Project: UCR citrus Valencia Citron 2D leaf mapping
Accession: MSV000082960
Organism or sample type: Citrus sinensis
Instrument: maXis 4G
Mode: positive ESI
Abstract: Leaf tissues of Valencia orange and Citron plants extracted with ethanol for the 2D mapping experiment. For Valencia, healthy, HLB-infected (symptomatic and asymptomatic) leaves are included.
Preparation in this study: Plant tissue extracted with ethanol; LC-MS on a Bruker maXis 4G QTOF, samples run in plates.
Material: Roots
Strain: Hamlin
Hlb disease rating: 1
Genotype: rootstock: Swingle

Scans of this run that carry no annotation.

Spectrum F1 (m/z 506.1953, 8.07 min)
163.1464   68,
177.0455   48,
202.8500   37,
203.1833   39,
265.0844   442,
266.1564   119,
267.1552   44,
379.2130   47,
485.1826   56,
506.1922   999

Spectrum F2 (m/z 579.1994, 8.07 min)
267.0732   202,
268.0748   251,
281.0747   154,
321.1440   292,
322.1490   213,
334.1284   174,
335.1188   343,
349.1435   843,
350.1485   177,
579.1948   999

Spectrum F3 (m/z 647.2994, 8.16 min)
133.0863   50,
229.0871   46,
321.1460   479,
322.1502   143,
345.2386   65,
346.2404   133,
349.1424   999,
350.1435   270,
625.7665   49,
645.1983   55

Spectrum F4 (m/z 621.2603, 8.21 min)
184.1102   97,
252.1382   107,
310.0721   80,
310.1085   193,
338.1028   380,
339.1064   117,
340.1194   411,
420.1446   136,
421.1518   82,
621.2603   999

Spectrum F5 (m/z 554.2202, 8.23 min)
280.0597   32,
310.0689   34,
310.1084   124,
311.1123   41,
313.1523   34,
338.1010   131,
533.3156   22,
536.2009   44,
537.0037   19,
554.2180   999

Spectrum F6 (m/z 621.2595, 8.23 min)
310.1094   192,
324.0898   139,
338.1063   539,
339.1022   125,
340.1236   172,
341.1203   119,
390.0999   118,
421.1514   110,
587.2519   165,
621.2614   999

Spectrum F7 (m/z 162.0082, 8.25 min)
81.0726   557,
107.0508   403,
109.0146   442,
119.0519   500,
121.1016   999,
133.1015   500,
136.9802   365,
143.9867   653,
148.0815   365,
155.0855   615

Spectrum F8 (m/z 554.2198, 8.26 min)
258.0789   27,
280.0617   25,
284.0582   18,
286.0741   24,
310.0695   19,
310.1092   118,
311.1121   18,
338.1037   132,
536.2117   37,
554.2189   999

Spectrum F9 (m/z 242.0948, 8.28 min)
95.0815   245,
177.0426   658,
182.0424   562,
189.0576   380,
195.0550   538,
201.0680   451,
203.1783   288,
210.0725   730,
218.0712   999,
219.0799   538

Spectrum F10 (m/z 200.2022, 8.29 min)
114.9712   96,
131.0862   89,
173.0579   107,
174.9895   110,
177.0407   171,
182.0450   100,
193.9840   156,
195.0552   284,
197.0598   103,
200.1999   999

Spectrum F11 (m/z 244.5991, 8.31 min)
173.0344   229,
182.0413   901,
185.0492   131,
189.0545   126,
191.0460   403,
210.0750   999,
219.0797   138,
222.0825   257,
233.1002   156,
242.0986   195

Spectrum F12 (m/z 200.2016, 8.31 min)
83.0846   95,
109.1034   103,
165.0858   125,
176.0392   114,
185.0515   179,
189.0124   114,
193.9846   140,
194.9943   99,
195.0549   220,
200.1999   999

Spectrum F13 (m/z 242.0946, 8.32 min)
131.0492   299,
147.1212   270,
182.0445   603,
189.0562   341,
195.0515   535,
201.0687   308,
210.0727   999,
218.0709   350,
219.0802   409,
233.0900   249

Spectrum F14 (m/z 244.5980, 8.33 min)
131.0497   225,
132.0544   140,
176.0351   110,
182.0429   98,
189.0563   145,
191.0472   216,
201.0723   147,
210.0734   999,
219.0820   218,
229.0945   105

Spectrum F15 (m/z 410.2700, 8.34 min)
86.0244   48,
121.0275   134,
133.0997   30,
164.0719   109,
180.0669   682,
181.0697   34,
248.1308   91,
342.2088   33,
349.1501   50,
410.2693   999

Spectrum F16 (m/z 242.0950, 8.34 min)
131.0504   419,
175.0393   419,
182.0427   540,
195.0543   620,
200.0615   395,
201.0648   467,
210.0739   999,
218.0701   733,
219.0742   419,
220.1453   403

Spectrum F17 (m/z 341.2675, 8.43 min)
135.1189   45,
148.0863   38,
163.0286   44,
167.1115   45,
234.9866   40,
250.0424   66,
301.9182   73,
308.0952   40,
309.9155   45,
341.2673   999

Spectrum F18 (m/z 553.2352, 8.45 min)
250.1616   116,
258.0776   389,
259.0817   91,
286.0711   999,
287.0753   191,
288.0854   145,
338.1030   92,
535.2220   145,
536.2219   65,
553.2344   685

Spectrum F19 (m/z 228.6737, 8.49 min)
154.1114   386,
163.0841   95,
171.0983   125,
175.0404   317,
185.1140   150,
187.0396   139,
193.1300   302,
195.0955   70,
207.1423   999,
214.1560   107

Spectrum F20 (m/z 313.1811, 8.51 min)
115.0514   62,
145.0663   84,
173.0618   131,
189.0551   651,
190.0567   60,
201.0572   154,
215.0716   175,
227.1098   93,
257.1216   428,
313.1784   999

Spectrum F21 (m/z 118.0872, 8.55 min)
93.5962   39,
106.5345   41,
115.0302   125,
118.0841   999

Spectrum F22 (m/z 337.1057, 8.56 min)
169.1046   95,
177.0408   87,
187.0176   84,
258.0599   101,
269.9187   81,
271.0732   90,
314.0367   78,
324.0814   81,
335.1600   120,
337.1026   999

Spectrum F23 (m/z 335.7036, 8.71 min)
95.0891   734,
123.1162   632,
147.1174   612,
158.1136   652,
181.1450   754,
212.1343   632,
229.0878   999,
271.1042   693,
299.8875   754,
315.1008   754

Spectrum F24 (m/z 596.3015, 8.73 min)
181.0872   550,
196.1133   999,
197.1184   441,
266.1512   807,
284.1637   331,
313.1442   685,
493.3308   197,
537.3948   471,
573.3116   354,
596.3071   653

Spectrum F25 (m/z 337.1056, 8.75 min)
165.1314   165,
180.0991   125,
225.1564   172,
249.1633   109,
254.8938   125,
305.1944   153,
308.9198   112,
315.1728   159,
320.6937   134,
337.1071   999

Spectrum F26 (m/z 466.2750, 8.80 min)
220.1109   81,
234.1284   96,
235.1371   134,
236.1442   58,
250.1600   999,
251.1654   142,
260.1467   67,
316.2089   101,
317.2112   42,
466.2766   879

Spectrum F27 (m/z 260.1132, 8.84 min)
189.0593   307,
200.0609   288,
205.0480   504,
217.0475   486,
219.0853   291,
227.0726   545,
228.0927   777,
229.0506   999,
237.0965   504,
249.1079   557

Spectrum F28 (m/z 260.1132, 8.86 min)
189.0563   389,
201.0558   244,
217.0528   352,
219.0860   210,
227.0713   216,
228.0949   434,
229.0498   999,
237.0975   437,
249.1101   321,
258.1083   199

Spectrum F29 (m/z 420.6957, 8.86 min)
323.0597   136,
375.1542   208,
378.1980   131,
409.1859   999,
409.6882   643,
410.1858   251,
418.1952   284,
418.6961   239,
419.1586   201,
420.6911   232

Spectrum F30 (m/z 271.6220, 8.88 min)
165.0257   313,
205.0911   313,
218.9088   391,
222.0763   295,
228.0949   999,
237.0984   895,
241.0902   504,
249.1008   443,
258.1169   443,
267.1205   356

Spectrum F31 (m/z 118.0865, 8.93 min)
91.0484   42,
118.0874   999

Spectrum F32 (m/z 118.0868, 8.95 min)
116.9733   130,
117.0740   56,
117.9606   161,
118.0871   999

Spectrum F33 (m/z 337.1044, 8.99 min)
109.0994   85,
127.0391   85,
209.0984   126,
213.0553   85,
303.1893   88,
305.1773   95,
325.8849   122,
330.1054   95,
335.1554   119,
337.1040   999

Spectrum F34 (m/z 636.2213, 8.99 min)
271.0945   70,
303.1814   147,
324.0863   724,
325.0891   183,
335.1260   999,
336.1323   221,
418.3296   63,
603.5311   98,
611.2528   63,
636.2264   321

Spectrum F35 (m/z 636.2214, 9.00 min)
265.8332   63,
324.0833   516,
325.0919   154,
335.1261   999,
336.1205   124,
341.7800   63,
367.0213   74,
477.6751   98,
603.5368   89,
636.2185   310

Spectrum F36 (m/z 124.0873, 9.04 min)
84.9588   42,
124.0861   999

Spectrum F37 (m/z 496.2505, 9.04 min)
201.0914   77,
215.0350   215,
230.0913   84,
251.1617   276,
252.1729   351,
257.0802   999,
258.0838   217,
313.1441   354,
314.1467   114,
496.2516   951

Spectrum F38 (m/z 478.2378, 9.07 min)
91.0587   133,
223.0683   195,
225.0460   207,
234.1260   167,
235.1353   314,
250.1574   999,
251.0591   246,
251.1646   286,
299.0666   173,
319.1376   141

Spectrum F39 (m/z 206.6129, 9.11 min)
81.0670   69,
91.0534   53,
102.9697   89,
135.1195   72,
140.0849   55,
186.1032   219,
195.1059   661,
196.1095   77,
204.1100   999,
205.1120   93

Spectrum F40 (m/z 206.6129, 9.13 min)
110.9769   89,
128.9858   93,
143.0458   61,
154.1058   62,
172.1013   62,
174.1080   63,
181.1027   117,
186.1017   114,
195.1049   495,
204.1122   999

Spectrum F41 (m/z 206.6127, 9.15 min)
93.0714   152,
107.0869   155,
110.9769   140,
141.0957   96,
143.9976   114,
147.0005   190,
152.0965   99,
161.0110   184,
195.1031   272,
204.1105   999

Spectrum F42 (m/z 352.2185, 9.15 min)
124.1228   149,
146.9969   179,
186.0948   196,
204.1124   709,
239.0992   205,
333.3030   243,
347.1871   201,
350.1483   171,
350.2506   196,
352.2155   999

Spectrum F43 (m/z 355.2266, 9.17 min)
204.1087   84,
256.0667   80,
259.0981   87,
331.3227   91,
332.7414   108,
338.2338   87,
339.0099   77,
347.1458   77,
353.2649   305,
355.2231   999

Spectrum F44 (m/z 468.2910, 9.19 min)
196.1129   402,
220.1135   190,
234.1292   366,
235.1326   201,
250.1624   984,
251.1600   578,
252.1733   417,
308.1724   307,
466.2779   999,
468.2945   670

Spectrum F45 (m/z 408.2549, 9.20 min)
121.0076   66,
121.0293   325,
173.0996   173,
180.0649   58,
187.0758   897,
230.1126   55,
246.0730   107,
246.1114   256,
394.1859   57,
408.2510   999

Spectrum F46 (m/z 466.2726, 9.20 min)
183.0446   73,
229.0870   125,
234.1272   163,
235.1343   182,
250.1602   999,
251.1663   198,
316.1366   73,
316.2067   136,
339.2907   70,
466.2768   570

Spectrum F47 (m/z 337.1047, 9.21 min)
111.1199   173,
186.0386   116,
200.0404   86,
234.1400   110,
235.0843   96,
292.9450   113,
295.0396   116,
316.1091   100,
324.1583   100,
337.1053   999

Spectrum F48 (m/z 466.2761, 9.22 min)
172.1129   56,
220.1108   54,
234.1286   88,
235.1346   77,
250.1600   787,
251.1656   100,
316.2101   71,
331.1547   53,
339.2945   66,
466.2752   999

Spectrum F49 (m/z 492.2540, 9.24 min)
181.0869   91,
196.1121   58,
220.1120   109,
234.1313   248,
235.1333   226,
250.1604   999,
251.1650   198,
252.1707   72,
257.0884   59,
313.1403   100

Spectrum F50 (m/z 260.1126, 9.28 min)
202.0315   390,
203.0663   462,
205.0502   279,
212.0774   402,
213.0537   402,
217.0506   509,
227.0709   565,
229.0511   999,
230.0558   346,
244.0719   386

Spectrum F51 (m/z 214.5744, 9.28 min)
113.9644   95,
131.0516   139,
143.9994   92,
178.0577   92,
182.0406   92,
185.0438   95,
194.0628   200,
198.0719   97,
203.0690   807,
212.0712   999

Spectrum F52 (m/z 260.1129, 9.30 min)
189.0559   424,
203.0403   224,
212.0726   464,
213.0555   210,
217.0534   164,
217.0819   214,
227.0725   311,
228.0806   177,
229.0540   999,
244.0724   204

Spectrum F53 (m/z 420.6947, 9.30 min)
257.0833   41,
332.1183   301,
341.1234   999,
342.1263   81,
350.1286   559,
351.1310   58,
353.1430   44,
359.1360   51,
387.1127   44,
405.1299   38

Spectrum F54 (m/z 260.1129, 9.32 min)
139.9908   364,
177.0568   716,
203.0677   935,
205.0532   381,
212.0727   491,
217.0521   629,
217.0859   583,
227.0740   999,
229.0522   941,
230.0562   474

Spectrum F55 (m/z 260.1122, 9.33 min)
189.0552   240,
202.0316   197,
203.0695   236,
205.0488   461,
213.0594   263,
217.0489   538,
224.0729   294,
227.0703   709,
229.0497   999,
244.0755   329

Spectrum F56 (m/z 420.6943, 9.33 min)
292.0676   42,
332.1188   251,
333.1228   48,
341.1236   999,
341.3667   51,
342.1112   51,
350.1300   517,
375.1573   132,
387.1111   62,
419.1741   48

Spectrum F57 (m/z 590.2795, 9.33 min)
332.1168   284,
341.1254   769,
350.1296   381,
488.1859   999,
488.6877   519,
522.2159   382,
522.7166   475,
523.2204   327,
556.2521   448,
556.7572   290

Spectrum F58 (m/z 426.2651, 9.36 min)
111.0423   87,
231.0751   114,
241.2092   85,
257.0833   144,
313.1454   999,
314.1434   192,
315.1535   76,
381.2094   488,
382.2126   201,
393.2279   82

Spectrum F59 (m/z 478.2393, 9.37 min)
181.0911   84,
196.1122   95,
213.0573   103,
220.1132   151,
235.1363   150,
250.1598   999,
251.1636   168,
252.1737   118,
316.2022   69,
478.2381   403

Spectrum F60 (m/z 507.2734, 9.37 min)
95.0848   999,
151.1505   295,
163.1478   344,
175.0428   348,
203.0368   586,
243.0713   396,
255.0616   409,
257.0781   332,
259.0972   522,
329.1422   404
